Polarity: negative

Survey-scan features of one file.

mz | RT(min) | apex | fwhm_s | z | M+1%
307.777 | 0.15 | 5.3e1 | 18 | - | -
307.772 | 0.20 | 5.1e1 | 22 | - | -
360.701 | 0.26 | 3.8e1 | 8 | - | -
250.932 | 0.29 | 5.6e1 | 14 | - | -
246.930 | 0.41 | 4.1e1 | 8 | - | -
303.778 | 0.43 | 4.7e1 | 12 | - | -
248.929 | 0.48 | 5.2e1 | 19 | - | -
310.772 | 0.53 | 4.8e1 | 20 | - | -
360.710 | 0.58 | 5.0e1 | 10 | - | -
364.717 | 0.58 | 4.9e1 | 13 | - | -
300.780 | 0.58 | 4.7e1 | 7 | - | -
301.778 | 0.58 | 4.6e1 | 4 | - | -
246.927 | 0.58 | 3.9e1 | 9 | - | -
362.708 | 0.58 | 3.9e1 | 18 | - | -
304.777 | 0.63 | 7.4e1 | 6 | - | -
500.902 | 0.71 | 9.7e2 | 4 | - | -
516.880 | 0.71 | 9.4e2 | 4 | 1 | 51
502.903 | 0.71 | 7.4e2 | 4 | 1 | 44
386.925 | 0.71 | 6.5e2 | 4 | - | -
501.905 | 0.71 | 6.4e2 | 4 | - | -
630.857 | 0.71 | 3.9e2 | 4 | 1 | 61
388.927 | 0.71 | 3.9e2 | 4 | 1 | 34
648.833 | 0.71 | 2.1e2 | 4 | - | -
744.833 | 0.71 | 2.0e2 | 4 | - | -
647.832 | 0.71 | 1.8e2 | 4 | - | -
745.838 | 0.71 | 1.8e2 | 4 | - | -
664.809 | 0.71 | 9.9e1 | 4 | - | -
550.830 | 0.71 | 5.8e1 | 4 | - | -
288.924 | 0.73 | 9.8e2 | 5 | 1 | 30
402.903 | 0.73 | 9.2e2 | 4 | 1 | 39
274.948 | 0.73 | 7.6e2 | 5 | - | -
273.952 | 0.73 | 7.4e2 | 5 | - | -
532.858 | 0.73 | 5.1e2 | 4 | - | -
304.904 | 0.73 | 3.2e2 | 5 | - | -
534.855 | 0.73 | 2.3e2 | 4 | - | -
130.977 | 0.73 | 1.7e2 | 5 | - | -
114.984 | 0.73 | 1.5e2 | 5 | - | -
146.955 | 0.73 | 1.2e2 | 5 | - | -
650.821 | 0.73 | 8.6e1 | 4 | - | -
102.985 | 0.73 | 7.3e1 | 4 | - | -
174.948 | 0.75 | 3.5e2 | 6 | - | -
214.940 | 0.75 | 1.3e2 | 5 | - | -
333.048 | 0.83 | 2.7e2 | 4 | - | -
383.087 | 0.85 | 7.9e2 | 3 | - | -
162.933 | 0.85 | 1.4e2 | 5 | - | -
517.126 | 0.85 | 8.1e1 | 4 | - | -
565.030 | 0.87 | 7.9e2 | 6 | - | -
602.983 | 0.87 | 1.9e2 | 4 | - | -
165.033 | 0.87 | 1.7e2 | 4 | - | -
535.019 | 0.88 | 1.0e2 | 6 | - | -
1093.310 | 0.88 | 9.5e1 | 4 | - | -
411.080 | 0.88 | 3.9e1 | 4 | - | -
606.053 | 0.90 | 2.3e2 | 4 | - | -
343.981 | 0.92 | 1.3e2 | 5 | - | -
404.091 | 0.94 | 5.2e2 | 3 | - | -
342.102 | 0.94 | 4.5e2 | 3 | - | -
471.124 | 0.94 | 3.9e2 | 7 | - | -
437.037 | 0.95 | 2.0e3 | 14 | - | -
438.028 | 0.95 | 2.0e3 | 14 | - | -
1080.192 | 0.95 | 9.9e2 | 3 | - | -
911.019 | 0.95 | 9.4e2 | 5 | 1 | 38
436.673 | 0.95 | 9.2e2 | 3 | - | -
372.029 | 0.95 | 4.7e2 | 14 | - | -
436.358 | 0.95 | 3.7e2 | 3 | 1 | 31
873.058 | 0.95 | 2.0e2 | 5 | - | -
915.005 | 0.95 | 1.4e2 | 4 | - | -
571.953 | 0.95 | 1.2e2 | 6 | - | -
374.026 | 0.95 | 7.9e1 | 3 | - | -
133.006 | 0.97 | 4.9e2 | 10 | - | -
275.011 | 0.97 | 2.7e2 | 3 | - | -
608.001 | 0.97 | 1.8e2 | 5 | - | -
260.885 | 0.97 | 8.3e1 | 7 | - | -
300.936 | 0.97 | 4.9e1 | 12 | - | -
114.998 | 0.99 | 3.6e2 | 12 | - | -
100.963 | 0.99 | 2.9e2 | 14 | - | -
214.895 | 0.99 | 2.0e2 | 13 | - | -
213.897 | 0.99 | 1.9e2 | 13 | - | -
196.964 | 0.99 | 1.7e2 | 11 | - | -
215.897 | 0.99 | 1.3e2 | 12 | - | -
216.971 | 0.99 | 9.7e1 | 12 | - | -
394.902 | 0.99 | 9.0e1 | 12 | - | -
1102.948 | 0.99 | 6.8e1 | 11 | - | -
592.019 | 0.99 | 5.6e1 | 12 | - | -
257.886 | 0.99 | 5.3e1 | 11 | - | -
250.937 | 0.99 | 5.1e1 | 17 | - | -
589.914 | 0.99 | 5.1e1 | 5 | - | -
304.945 | 1.00 | 7.1e1 | 11 | - | -
1026.942 | 1.00 | 5.9e1 | 9 | - | -
1101.937 | 1.00 | 4.8e1 | 9 | - | -
489.814 | 1.02 | 3.8e1 | 8 | - | -
423.009 | 1.04 | 6.9e1 | 12 | - | -
819.905 | 1.04 | 4.7e1 | 5 | - | -
259.885 | 1.04 | 3.8e1 | 9 | - | -
729.874 | 1.04 | 3.6e1 | 6 | - | -
212.896 | 1.05 | 1.2e2 | 13 | - | -
735.871 | 1.05 | 6.1e1 | 7 | - | -
565.914 | 1.05 | 5.6e1 | 8 | - | -
248.933 | 1.05 | 5.4e1 | 11 | - | -
359.856 | 1.05 | 4.2e1 | 7 | - | -
407.777 | 1.05 | 4.1e1 | 8 | - | -
246.929 | 1.05 | 3.7e1 | 11 | - | -
437.799 | 1.07 | 8.7e1 | 7 | - | -
373.033 | 1.07 | 5.8e1 | 7 | - | -
492.814 | 1.07 | 5.0e1 | 10 | - | -
421.003 | 1.07 | 4.5e1 | 11 | - | -
146.893 | 1.07 | 4.1e1 | 24 | - | -
436.538 | 1.09 | 3.4e2 | 10 | - | -
439.032 | 1.09 | 2.8e2 | 10 | - | -
216.895 | 1.09 | 2.8e2 | 13 | - | -
210.897 | 1.09 | 1.7e2 | 13 | - | -
617.967 | 1.09 | 1.1e2 | 10 | - | -
563.907 | 1.09 | 1.0e2 | 15 | - | -
1366.021 | 1.09 | 9.8e1 | 12 | - | -
618.958 | 1.09 | 9.6e1 | 12 | - | -
614.969 | 1.09 | 8.4e1 | 7 | - | -
619.965 | 1.09 | 8.2e1 | 11 | - | -
561.903 | 1.09 | 7.4e1 | 11 | - | -
399.776 | 1.09 | 7.3e1 | 9 | - | -
928.978 | 1.09 | 7.0e1 | 16 | - | -
560.904 | 1.09 | 7.0e1 | 16 | - | -
751.833 | 1.09 | 7.0e1 | 14 | - | -
565.906 | 1.09 | 6.3e1 | 10 | - | -
752.837 | 1.09 | 6.1e1 | 5 | - | -
397.774 | 1.09 | 5.6e1 | 14 | - | -
613.964 | 1.09 | 5.3e1 | 8 | - | -
897.019 | 1.09 | 5.2e1 | 7 | - | -
543.003 | 1.09 | 4.7e1 | 10 | - | -
747.846 | 1.09 | 4.4e1 | 11 | - | -
1062.999 | 1.11 | 1.8e2 | 12 | 1 | 45
440.029 | 1.11 | 1.6e2 | 7 | - | -
402.773 | 1.11 | 1.5e2 | 13 | - | -
404.771 | 1.11 | 1.3e2 | 11 | - | -
218.899 | 1.11 | 1.3e2 | 15 | - | -
322.944 | 1.11 | 1.2e2 | 11 | - | -
406.774 | 1.11 | 1.1e2 | 14 | - | -
405.772 | 1.11 | 9.8e1 | 13 | - | -
260.888 | 1.11 | 9.5e1 | 5 | - | -
615.966 | 1.11 | 9.4e1 | 6 | 1 | 63
629.955 | 1.11 | 8.6e1 | 13 | - | -
753.837 | 1.11 | 8.6e1 | 10 | 1 | 60
398.773 | 1.11 | 8.3e1 | 12 | - | -
815.900 | 1.11 | 6.9e1 | 9 | - | -
817.903 | 1.11 | 6.8e1 | 12 | - | -
408.771 | 1.11 | 6.6e1 | 11 | - | -
751.844 | 1.11 | 6.4e1 | 7 | - | -
562.907 | 1.11 | 6.2e1 | 8 | - | -
750.840 | 1.11 | 6.2e1 | 11 | - | -
557.906 | 1.11 | 6.0e1 | 11 | - | -
925.964 | 1.11 | 5.2e1 | 5 | - | -
450.819 | 1.11 | 4.9e1 | 11 | - | -
559.899 | 1.11 | 4.7e1 | 23 | - | -
490.820 | 1.11 | 4.5e1 | 11 | - | -
438.810 | 1.11 | 4.4e1 | 10 | - | -
290.977 | 1.11 | 3.9e1 | 5 | - | -
465.915 | 1.11 | 3.8e1 | 13 | - | -
494.818 | 1.11 | 3.8e1 | 12 | - | -
625.963 | 1.12 | 5.2e2 | 13 | 1 | 25
400.773 | 1.12 | 1.5e2 | 14 | - | -
622.956 | 1.12 | 7.0e1 | 13 | - | -
324.942 | 1.12 | 6.0e1 | 10 | - | -
401.772 | 1.14 | 8.7e1 | 14 | - | -
262.925 | 1.14 | 7.8e1 | 4 | - | -
444.816 | 1.14 | 4.2e1 | 9 | - | -
378.860 | 1.16 | 5.3e1 | 9 | - | -
530.943 | 1.16 | 4.3e1 | 11 | - | -
530.955 | 1.17 | 4.0e1 | 8 | - | -
644.152 | 1.21 | 1.1e2 | 9 | - | -
248.928 | 1.21 | 4.8e1 | 7 | - | -
304.777 | 1.22 | 4.7e1 | 6 | - | -
422.010 | 1.26 | 9.6e2 | 6 | - | -
424.013 | 1.28 | 9.9e2 | 4 | - | -
423.020 | 1.28 | 9.1e2 | 4 | - | -
771.021 | 1.28 | 5.6e1 | 8 | - | -
643.151 | 1.29 | 5.5e2 | 11 | - | -
337.068 | 1.31 | 8.3e1 | 4 | - | -
390.039 | 1.33 | 8.3e2 | 5 | 1 | 18
250.933 | 1.33 | 6.0e1 | 17 | - | -
302.775 | 1.33 | 4.9e1 | 7 | - | -
305.772 | 1.36 | 3.9e1 | 6 | - | -
546.819 | 1.41 | 5.8e1 | 7 | - | -
306.067 | 1.43 | 1.2e2 | 7 | - | -
547.814 | 1.43 | 6.2e1 | 7 | - | -
416.787 | 1.43 | 5.2e1 | 5 | - | -
414.783 | 1.43 | 5.0e1 | 15 | - | -
679.870 | 1.43 | 4.3e1 | 4 | - | -
683.965 | 1.45 | 5.1e2 | 4 | - | -
318.890 | 1.45 | 3.7e2 | 7 | - | -
685.962 | 1.45 | 3.1e2 | 4 | - | -
111.003 | 1.45 | 2.8e2 | 5 | - | -
191.012 | 1.45 | 2.5e2 | 5 | - | -
316.888 | 1.45 | 2.4e2 | 5 | - | -
315.890 | 1.45 | 2.2e2 | 5 | - | -
312.890 | 1.45 | 2.1e2 | 5 | - | -
799.013 | 1.45 | 1.8e2 | 4 | - | -
540.038 | 1.45 | 1.7e2 | 3 | - | -
458.779 | 1.45 | 1.7e2 | 6 | - | -
460.781 | 1.45 | 1.6e2 | 8 | - | -
461.778 | 1.45 | 1.5e2 | 6 | - | -
320.891 | 1.45 | 1.5e2 | 6 | - | -
160.886 | 1.45 | 1.4e2 | 22 | - | -
159.887 | 1.45 | 1.3e2 | 19 | - | -
464.779 | 1.45 | 1.2e2 | 7 | - | -
156.889 | 1.45 | 1.2e2 | 19 | - | -
164.887 | 1.45 | 1.1e2 | 153 | - | -
404.933 | 1.45 | 1.0e2 | 10 | - | -
463.782 | 1.45 | 1.0e2 | 8 | - | -
406.935 | 1.45 | 9.3e1 | 10 | - | -
161.887 | 1.45 | 9.2e1 | 116 | - | -
402.931 | 1.45 | 8.8e1 | 9 | - | -
248.931 | 1.45 | 8.0e1 | 18 | - | -
457.784 | 1.45 | 8.0e1 | 6 | - | -
466.781 | 1.45 | 7.0e1 | 7 | - | -
250.935 | 1.45 | 6.8e1 | 9 | - | -
246.929 | 1.45 | 6.7e1 | 26 | - | -
550.817 | 1.45 | 5.6e1 | 8 | - | -
807.853 | 1.45 | 5.0e1 | 4 | - | -
418.788 | 1.45 | 4.6e1 | 6 | - | -
1180.141 | 1.46 | 6.4e2 | 5 | 1 | 47
1123.002 | 1.46 | 4.6e2 | 3 | - | -
672.970 | 1.46 | 2.0e2 | 5 | - | -
314.888 | 1.46 | 1.4e2 | 5 | - | -
436.525 | 1.48 | 3.6e3 | 6 | - | -
437.035 | 1.48 | 2.9e3 | 7 | 2 | 28
873.063 | 1.48 | 1.5e3 | 3 | 1 | 35
437.361 | 1.48 | 8.0e2 | 5 | - | -
1372.019 | 1.48 | 4.0e2 | 4 | - | -
562.907 | 1.48 | 3.6e2 | 4 | - | -
1364.017 | 1.48 | 3.5e2 | 5 | - | -
920.986 | 1.48 | 3.1e2 | 5 | - | -
438.654 | 1.48 | 3.1e2 | 3 | - | -
437.796 | 1.48 | 2.9e2 | 6 | - | -
421.008 | 1.48 | 2.4e2 | 5 | - | -
919.985 | 1.48 | 2.2e2 | 4 | - | -
178.011 | 1.48 | 1.7e2 | 5 | - | -
290.973 | 1.48 | 1.5e2 | 6 | - | -
669.965 | 1.48 | 1.2e2 | 7 | - | -
661.879 | 1.48 | 4.3e1 | 6 | - | -
1366.023 | 1.50 | 2.9e3 | 5 | 1 | 48
928.982 | 1.50 | 1.0e3 | 5 | 1 | 35
563.908 | 1.50 | 7.6e2 | 5 | 1 | 24
561.908 | 1.50 | 5.8e2 | 4 | - | -
560.907 | 1.50 | 4.8e2 | 4 | - | -
557.909 | 1.50 | 3.8e2 | 5 | 1 | 20
921.980 | 1.50 | 3.8e2 | 4 | 1 | 78
911.020 | 1.50 | 3.8e2 | 7 | - | -
438.375 | 1.50 | 3.5e2 | 4 | - | -
932.977 | 1.50 | 2.8e2 | 5 | - | -
895.045 | 1.50 | 2.4e2 | 5 | - | -
913.011 | 1.50 | 1.6e2 | 7 | - | -
1026.948 | 1.50 | 1.6e2 | 4 | - | -
914.993 | 1.50 | 1.5e2 | 4 | - | -
439.393 | 1.50 | 1.3e2 | 5 | - | -
1028.946 | 1.50 | 1.2e2 | 4 | - | -
439.230 | 1.50 | 1.1e2 | 4 | - | -
934.971 | 1.50 | 9.8e1 | 3 | - | -
967.984 | 1.50 | 9.0e1 | 4 | - | -
647.943 | 1.50 | 6.4e1 | 4 | - | -
501.962 | 1.50 | 5.7e1 | 4 | - | -
625.838 | 1.50 | 5.7e1 | 5 | - | -
452.026 | 1.50 | 5.0e1 | 9 | - | -
438.026 | 1.51 | 2.7e3 | 7 | - | -
436.678 | 1.51 | 2.5e3 | 5 | - | -
372.028 | 1.51 | 9.6e2 | 6 | 1 | 40
493.945 | 1.51 | 2.0e2 | 6 | - | -
530.954 | 1.51 | 1.0e2 | 5 | - | -
631.834 | 1.51 | 4.0e1 | 7 | - | -
122.964 | 1.53 | 1.1e2 | 7 | - | -
537.955 | 1.53 | 9.5e1 | 7 | - | -
641.866 | 1.53 | 8.6e1 | 4 | - | -
539.952 | 1.53 | 6.4e1 | 4 | - | -
609.952 | 1.60 | 7.2e1 | 6 | - | -
258.883 | 1.60 | 6.5e1 | 7 | - | -
248.934 | 1.60 | 4.9e1 | 6 | - | -
414.864 | 1.60 | 4.8e1 | 4 | - | -
402.932 | 1.62 | 3.1e2 | 5 | - | -
286.924 | 1.62 | 1.4e2 | 5 | - | -
690.861 | 1.62 | 1.4e2 | 4 | - | -
404.928 | 1.62 | 1.3e2 | 5 | - | -
114.999 | 1.62 | 1.1e2 | 6 | - | -
260.884 | 1.62 | 9.2e1 | 7 | - | -
254.886 | 1.62 | 6.8e1 | 6 | - | -
242.936 | 1.62 | 6.7e1 | 4 | - | -
694.854 | 1.62 | 6.6e1 | 4 | - | -
257.885 | 1.62 | 6.6e1 | 6 | - | -
316.802 | 1.62 | 6.3e1 | 4 | - | -
308.771 | 1.62 | 5.8e1 | 10 | - | -
602.736 | 1.62 | 4.6e1 | 5 | - | -
284.921 | 1.62 | 4.2e1 | 5 | - | -
314.801 | 1.62 | 4.1e1 | 6 | - | -
572.857 | 1.62 | 4.1e1 | 5 | - | -
515.933 | 1.63 | 8.3e1 | 5 | - | -
574.857 | 1.63 | 8.0e1 | 6 | - | -
576.844 | 1.63 | 5.4e1 | 5 | - | -
302.775 | 1.63 | 5.4e1 | 8 | - | -
240.864 | 1.63 | 4.3e1 | 6 | - | -
434.810 | 1.63 | 3.8e1 | 7 | - | -
250.934 | 1.67 | 4.2e1 | 27 | - | -
246.929 | 1.72 | 4.5e1 | 18 | - | -
146.892 | 1.72 | 3.7e1 | 18 | - | -
307.774 | 1.73 | 4.2e1 | 21 | - | -
306.771 | 1.75 | 6.5e1 | 6 | - | -
300.776 | 1.75 | 4.6e1 | 16 | - | -
305.776 | 1.77 | 5.1e1 | 32 | - | -
436.026 | 1.80 | 8.5e2 | 5 | 1 | 19
763.191 | 1.84 | 5.5e2 | 5 | - | -
611.123 | 1.85 | 3.2e2 | 6 | 1 | 28
667.039 | 1.85 | 9.9e1 | 5 | - | -
117.014 | 1.85 | 7.3e1 | 4 | - | -
513.128 | 1.87 | 7.1e2 | 5 | 1 | 15
304.776 | 1.89 | 7.2e1 | 39 | - | -
883.232 | 1.90 | 2.5e2 | 4 | - | -
751.190 | 1.94 | 9.7e2 | 3 | 1 | 33
645.168 | 1.94 | 5.1e2 | 4 | - | -
763.189 | 1.94 | 5.1e2 | 4 | 1 | 33
515.144 | 1.94 | 2.2e2 | 6 | - | -
130.081 | 1.94 | 1.5e2 | 8 | - | -
598.077 | 1.94 | 4.5e1 | 7 | - | -
451.048 | 1.97 | 1.1e3 | 4 | - | -
452.039 | 1.97 | 1.1e3 | 4 | 1 | 22
386.044 | 1.97 | 2.4e2 | 4 | - | -
507.957 | 1.97 | 1.4e2 | 4 | - | -
575.919 | 1.97 | 8.6e1 | 4 | - | -
661.159 | 2.01 | 6.5e2 | 6 | - | -
685.162 | 2.01 | 1.7e2 | 10 | 1 | 31
645.165 | 2.06 | 3.7e2 | 6 | - | -
248.931 | 2.07 | 4.6e1 | 36 | - | -
1041.285 | 2.09 | 1.2e2 | 4 | - | -
250.931 | 2.11 | 4.5e1 | 11 | - | -
307.774 | 2.13 | 4.2e1 | 31 | - | -
793.200 | 2.19 | 7.8e2 | 4 | - | -
146.894 | 2.21 | 4.0e1 | 12 | - | -
305.773 | 2.24 | 5.8e1 | 21 | - | -
306.776 | 2.26 | 6.1e1 | 24 | - | -
248.930 | 2.28 | 4.7e1 | 78 | - | -
310.774 | 2.30 | 4.9e1 | 11 | - | -
362.710 | 2.43 | 3.9e1 | 15 | - | -
308.775 | 2.45 | 5.3e1 | 47 | - | -
304.776 | 2.50 | 7.2e1 | 17 | - | -
307.773 | 2.50 | 3.8e1 | 10 | - | -
302.773 | 2.52 | 5.9e1 | 10 | - | -
463.030 | 2.53 | 1.9e3 | 4 | 1 | 27
477.012 | 2.55 | 4.7e2 | 5 | - | -
480.027 | 2.55 | 1.2e2 | 5 | - | -
242.851 | 2.55 | 3.7e1 | 13 | - | -
250.935 | 2.59 | 5.0e1 | 14 | - | -
532.932 | 2.60 | 3.7e1 | 6 | - | -
306.773 | 2.62 | 7.0e1 | 30 | - | -
308.776 | 2.64 | 4.5e1 | 6 | - | -
153.013 | 2.69 | 1.0e2 | 3 | - | -
305.777 | 2.70 | 5.4e1 | 27 | - | -
313.083 | 2.74 | 8.2e1 | 3 | - | -
482.688 | 2.81 | 3.7e1 | 6 | - | -
479.074 | 2.82 | 2.2e3 | 4 | - | -
480.072 | 2.82 | 2.2e3 | 4 | - | -
681.905 | 2.82 | 2.2e2 | 4 | - | -
250.934 | 2.84 | 4.6e1 | 33 | - | -
308.772 | 2.86 | 5.3e1 | 53 | - | -
303.779 | 2.89 | 4.8e1 | 30 | - | -
302.775 | 3.03 | 6.6e1 | 34 | - | -
420.031 | 3.06 | 6.3e2 | 5 | - | -
436.025 | 3.08 | 3.0e2 | 5 | - | -
158.886 | 3.16 | 9.2e1 | 316 | - | -
305.771 | 3.20 | 5.4e1 | 23 | - | -
771.175 | 3.21 | 7.0e2 | 3 | 1 | 34
443.177 | 3.23 | 1.6e2 | 3 | - | -
303.778 | 3.23 | 4.5e1 | 11 | - | -
310.772 | 3.25 | 3.8e1 | 8 | - | -
625.117 | 3.28 | 1.9e2 | 4 | - | -
307.770 | 3.28 | 5.6e1 | 8 | - | -
589.117 | 3.30 | 5.8e1 | 5 | - | -
495.088 | 3.33 | 8.5e2 | 4 | - | -
1042.110 | 3.33 | 3.5e2 | 3 | - | -
548.010 | 3.33 | 3.5e2 | 4 | - | -
594.012 | 3.33 | 2.7e2 | 4 | - | -
695.925 | 3.33 | 1.5e2 | 6 | - | -
588.015 | 3.33 | 7.0e1 | 4 | - | -
597.005 | 3.33 | 4.7e1 | 5 | - | -
492.084 | 3.35 | 5.7e4 | 4 | - | -
494.092 | 3.35 | 3.9e3 | 4 | - | -
448.044 | 3.35 | 2.6e3 | 3 | - | -
428.090 | 3.35 | 6.0e2 | 4 | - | -
619.970 | 3.35 | 5.9e2 | 4 | - | -
617.970 | 3.35 | 4.2e2 | 4 | - | -
613.969 | 3.35 | 2.6e2 | 4 | - | -
479.033 | 3.35 | 2.4e2 | 4 | 1 | 19
572.924 | 3.35 | 2.1e2 | 4 | - | -
693.894 | 3.35 | 5.2e1 | 8 | - | -
502.962 | 3.37 | 2.7e2 | 4 | - | -
448.668 | 3.37 | 5.5e1 | 11 | - | -
285.050 | 3.38 | 6.2e1 | 6 | - | -
300.776 | 3.40 | 3.7e1 | 13 | - | -
306.772 | 3.42 | 6.9e1 | 26 | - | -
146.893 | 3.44 | 4.3e1 | 68 | - | -
305.775 | 3.45 | 5.2e1 | 14 | - | -
307.776 | 3.45 | 4.7e1 | 4 | - | -
250.932 | 3.45 | 3.7e1 | 13 | - | -
302.774 | 3.47 | 6.9e1 | 19 | - | -
308.771 | 3.47 | 6.0e1 | 7 | - | -
362.719 | 3.50 | 3.9e1 | 8 | - | -
755.181 | 3.52 | 2.8e3 | 6 | 1 | 37
